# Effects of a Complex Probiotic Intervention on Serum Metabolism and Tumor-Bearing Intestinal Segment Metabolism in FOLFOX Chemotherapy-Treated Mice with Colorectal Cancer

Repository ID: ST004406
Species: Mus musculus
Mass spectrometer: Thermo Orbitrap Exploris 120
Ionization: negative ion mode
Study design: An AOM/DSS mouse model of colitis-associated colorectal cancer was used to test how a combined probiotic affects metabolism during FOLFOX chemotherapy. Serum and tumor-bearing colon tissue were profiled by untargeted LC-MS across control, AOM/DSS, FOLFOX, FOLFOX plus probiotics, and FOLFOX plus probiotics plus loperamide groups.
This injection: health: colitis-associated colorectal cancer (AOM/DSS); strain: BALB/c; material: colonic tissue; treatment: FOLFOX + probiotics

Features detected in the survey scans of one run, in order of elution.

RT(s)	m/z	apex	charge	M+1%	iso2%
220	365.030	1.7e5	-	-	-
220	447.033	1.5e5	-	-	-
220	508.963	1.5e5	-	-	-
220	113.024	1.5e5	-	-	-
221	367.104	1.7e6	1	12	4
221	182.022	1.4e6	-	-	-
221	217.029	6.8e5	-	-	-
221	298.113	6.5e5	-	-	-
221	366.107	4.6e5	-	-	-
221	283.028	4.1e5	1	12	-
221	225.061	4.0e5	-	-	-
221	321.079	2.2e5	-	-	-
221	159.029	1.7e5	-	-	-
221	442.080	1.7e5	-	-	-
221	299.005	1.6e5	-	-	-
221	352.064	1.5e5	-	-	-
221	154.062	1.1e6	1	7	-
221	267.071	8.2e5	-	-	-
221	195.050	5.3e5	-	-	-
221	240.036	4.9e5	-	-	-
221	399.003	3.8e5	-	-	-
221	562.124	3.7e5	-	-	-
221	200.032	1.7e5	-	-	-
221	586.085	1.7e5	-	-	-
221	177.040	1.5e5	-	-	-
221	566.169	1.5e5	-	-	-
222	398.118	1.6e6	1	14	-
222	480.121	1.2e6	1	16	-
222	253.009	1.1e6	-	-	-
222	319.090	7.7e5	-	-	-
222	573.217	7.5e5	-	-	-
222	171.006	6.7e5	-	-	-
222	253.049	6.7e5	-	-	-
222	402.163	4.0e5	-	-	-
222	123.902	3.3e5	-	-	-
222	420.100	3.2e5	-	-	-
222	245.088	3.2e5	-	-	-
222	414.092	2.9e5	-	-	-
222	388.147	2.7e5	-	-	-
222	275.031	2.5e5	-	-	-
222	317.001	2.4e5	-	-	-
222	338.097	2.3e5	-	-	-
222	274.991	2.2e5	-	-	-
222	400.097	2.1e5	-	-	-
222	504.082	2.1e5	-	-	-
222	187.108	2.0e5	-	-	-
222	496.096	1.9e5	-	-	-
222	484.166	1.8e5	-	-	-
222	502.103	1.8e5	-	-	-
222	360.151	1.7e5	-	-	-
222	318.095	1.7e5	-	-	-
222	401.092	1.6e5	-	-	-
222	197.021	1.6e5	-	-	-
222	436.074	1.6e5	-	-	-
222	483.096	1.5e5	-	-	-
222	481.006	1.5e5	-	-	-
223	180.054	4.1e5	-	-	-
223	302.100	2.8e5	-	-	-
223	131.082	2.8e5	-	-	-
223	114.019	2.8e5	-	-	-
223	345.094	4.5e5	-	-	-
223	130.050	3.3e5	-	-	-
223	425.129	2.5e5	-	-	-
223	367.076	2.3e5	-	-	-
224	275.087	6.0e5	-	-	-
224	403.146	5.8e5	-	-	-
224	85.029	5.7e5	-	-	-
224	296.050	4.8e5	1	18	-
224	259.018	3.7e5	-	-	-
224	409.161	3.1e5	-	-	-
224	311.073	2.9e5	-	-	-
224	251.003	2.1e5	-	-	-
224	314.096	2.1e5	-	-	-
225	389.096	1.9e6	-	-	-
225	405.064	1.1e6	1	24	-
225	231.061	1.1e6	-	-	-
225	217.046	1.0e6	-	-	-
225	451.084	9.2e5	-	-	-
225	257.077	8.9e5	-	-	-
225	574.100	8.3e5	-	-	-
225	558.131	7.9e5	-	-	-
225	580.113	7.7e5	-	-	-
225	230.066	7.4e5	-	-	-
225	411.078	6.5e5	-	-	-
225	552.117	6.2e5	-	-	-
225	299.025	4.8e5	-	-	-
225	234.062	4.7e5	-	-	-
225	399.056	4.6e5	1	35	-
225	135.980	4.5e5	-	-	-
225	596.085	4.2e5	1	26	-
225	380.058	3.2e5	-	-	-
225	590.073	2.9e5	1	26	-
225	166.014	2.7e5	-	-	-
225	568.091	2.6e5	-	-	-
225	602.096	2.5e5	-	-	-
225	181.985	2.5e5	-	-	-
225	156.030	2.4e5	-	-	-
225	749.147	2.3e5	-	-	-
225	771.130	2.2e5	-	-	-
225	468.060	2.2e5	-	-	-
225	421.038	2.1e5	-	-	-
225	270.047	1.6e5	-	-	-
225	239.033	1.5e5	-	-	-
225	134.049	1.7e6	-	-	-
225	191.019	1.7e6	1	8	-
225	359.044	1.2e6	1	12	8
225	107.066	1.2e6	-	-	-
225	349.089	1.1e6	-	-	-
225	512.111	1.1e6	1	10	-
225	331.054	1.0e6	1	11	-
225	353.036	8.8e5	1	12	11
225	534.093	8.1e5	1	12	-
225	528.081	7.9e5	1	14	-
225	506.098	7.1e5	1	20	-
225	518.125	6.0e5	-	-	-
225	562.090	5.7e5	-	-	-
225	299.112	5.5e5	-	-	-
225	490.129	5.0e5	-	-	-
225	488.160	4.4e5	-	-	-
225	245.970	4.0e5	-	-	-
225	540.106	3.9e5	-	-	-
225	151.062	3.9e5	-	-	-
225	293.098	3.7e5	-	-	-
225	136.964	3.7e5	-	-	-
225	320.089	3.7e5	-	-	-
225	496.143	3.6e5	-	-	-
225	703.128	3.5e5	-	-	-
225	522.071	3.0e5	-	-	-
225	709.141	2.7e5	-	-	-
225	251.984	2.7e5	-	-	-
225	484.115	2.7e5	-	-	-
225	697.116	2.6e5	-	-	-
225	719.100	2.5e5	-	-	-
225	556.077	2.5e5	-	-	-
225	681.144	2.4e5	-	-	-
225	183.970	2.1e5	-	-	-
225	765.118	2.1e5	-	-	-
225	209.029	2.1e5	-	-	-
225	687.159	2.0e5	-	-	-
225	586.126	2.0e5	-	-	-
225	305.043	2.0e5	-	-	-
225	342.071	1.8e5	-	-	-
225	755.161	1.5e5	-	-	-
225	316.054	1.5e5	-	-	-
226	365.057	1.2e6	1	5	-
226	228.048	8.0e5	-	-	-
226	288.119	6.3e5	-	-	-
226	381.031	5.5e5	-	-	-
226	550.066	4.4e5	-	-	-
226	375.017	4.4e5	-	-	-
226	433.167	4.1e5	-	-	-
226	371.071	4.1e5	-	-	-
226	304.060	2.7e5	-	-	-
226	544.053	2.6e5	-	-	-
226	725.111	2.6e5	-	-	-
226	428.053	2.6e5	-	-	-
226	494.174	2.4e5	-	-	-
226	422.039	2.3e5	-	-	-
226	197.067	1.8e5	-	-	-
226	300.080	1.8e5	-	-	-
226	268.978	1.5e5	-	-	-
226	387.045	1.5e5	-	-	-
226	209.040	1.5e5	-	-	-
227	237.036	1.6e6	-	-	-
227	250.030	1.5e6	1	7	-
227	256.044	9.1e5	-	-	-
227	266.004	6.5e5	-	-	-
227	404.103	4.5e5	1	11	-
227	160.024	4.4e5	-	-	-
227	253.004	4.2e5	-	-	-
227	272.017	4.1e5	-	-	-
227	241.011	3.2e5	-	-	-
227	463.034	2.0e5	-	-	-
227	444.024	1.8e5	-	-	-
227	450.035	1.8e5	-	-	-
227	441.051	1.6e5	-	-	-
227	332.033	4.2e5	-	-	-
227	338.047	2.5e5	-	-	-
227	348.007	2.1e5	-	-	-
227	414.036	1.7e5	-	-	-
228	301.064	1.1e6	1	9	-
228	307.078	5.9e5	-	-	-
228	247.093	3.1e5	-	-	-
228	329.060	3.0e5	-	-	-
228	274.176	2.0e5	-	-	-
228	361.002	1.7e5	-	-	-
228	351.042	1.7e5	-	-	-
228	302.110	1.6e5	-	-	-
229	323.046	4.2e5	-	-	-
229	345.028	2.8e5	-	-	-
229	388.108	1.9e5	-	-	-
229	354.992	1.4e6	1	22	72
229	217.007	1.3e6	1	5	-
229	287.049	1.3e6	1	8	-
229	236.987	1.3e6	-	-	-
229	217.991	6.3e5	-	-	-
229	374.977	5.6e5	-	-	-
229	203.030	4.8e5	-	-	-
229	154.012	4.1e5	-	-	-
229	214.033	4.0e5	-	-	-
